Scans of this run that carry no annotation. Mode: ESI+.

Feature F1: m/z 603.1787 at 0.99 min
#MZ  Relative
133.099  5
195.041  4
366.146  6
441.008  5
487.087  12
491.064  16
542.983  7
547.120  100
603.178  55

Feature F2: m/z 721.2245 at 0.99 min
#MZ  Relative
217.019  44
471.141  44
527.206  6
581.020  13
617.109  24
643.119  14
659.051  37
660.849  4
660.920  7
661.031  14
665.155  7
721.223  100

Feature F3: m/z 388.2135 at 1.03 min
#MZ  Relative
89.062  6
116.968  9
129.051  7
163.074  11
175.014  12
194.055  9
195.033  3
216.141  3
259.073  3
285.011  4
286.988  7
287.015  4
315.133  24
328.090  4
335.295  4
335.315  4
347.154  6
370.040  8
371.197  24
371.212  14
371.310  9
388.211  100

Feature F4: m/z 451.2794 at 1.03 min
#MZ  Relative
59.064  9
116.972  7
195.036  32
214.951  5
277.214  11
304.864  6
390.971  100
391.153  17
395.062  14
408.982  7
442.804  10
451.281  64

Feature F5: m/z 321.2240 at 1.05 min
#MZ  Relative
93.070  6
119.084  5
133.064  17
145.103  12
149.022  15
159.116  17
161.095  100
196.043  5
200.976  12
238.995  6
239.131  10
239.151  7
242.986  6
261.029  10
261.124  7
279.126  5
279.179  5
286.226  5
303.130  8
303.178  5
303.235  41
304.146  5

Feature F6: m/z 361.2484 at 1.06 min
#MZ  Relative
58.069  6
105.033  22
106.036  6
154.936  7
163.075  93
164.078  100
190.145  6
195.036  8
198.981  14
214.956  8
240.984  36
257.000  6
259.166  12
259.943  9
273.161  38
301.042  11
301.215  13
310.239  7
343.227  9
344.151  13
344.167  23
361.251  88

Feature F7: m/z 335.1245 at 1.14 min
#MZ  Relative
148.889  4
195.034  10
214.951  26
233.987  7
253.149  8
256.964  58
294.015  16
335.129  100

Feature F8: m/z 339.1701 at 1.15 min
#MZ  Relative
98.977  16
158.997  14
195.035  9
219.019  7
227.047  10
256.965  100
256.981  14
261.114  4
274.982  4
279.012  19
283.112  6
322.186  13
339.173  6

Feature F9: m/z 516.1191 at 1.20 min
#MZ  Relative
135.062  23
197.076  11
326.965  28
342.998  17
386.994  8
388.981  10
403.034  100
414.948  13
421.044  18
465.049  56
481.083  50
516.121  41

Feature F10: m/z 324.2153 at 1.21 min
#MZ  Relative
116.966  13
130.156  24
139.016  5
149.023  41
149.039  15
177.129  22
180.073  22
195.054  43
205.083  33
279.092  7
279.163  100
306.247  29
307.230  14

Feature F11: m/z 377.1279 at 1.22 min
#MZ  Relative
217.056  5
256.965  100
274.974  9
319.174  6
359.224  6
377.129  20

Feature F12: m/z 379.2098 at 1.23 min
#MZ  Relative
55.059  6
71.090  9
73.070  4
101.061  9
113.132  6
149.023  100
185.089  6
195.035  14
214.955  22
249.078  13
251.101  5
257.000  13
261.146  10
275.002  6
289.122  10
316.183  4
319.001  4
319.044  4
319.196  10
338.146  4
338.210  6

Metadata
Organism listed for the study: Homo sapiens/Rattus norvegicus
Method: QTOF positive mode
Data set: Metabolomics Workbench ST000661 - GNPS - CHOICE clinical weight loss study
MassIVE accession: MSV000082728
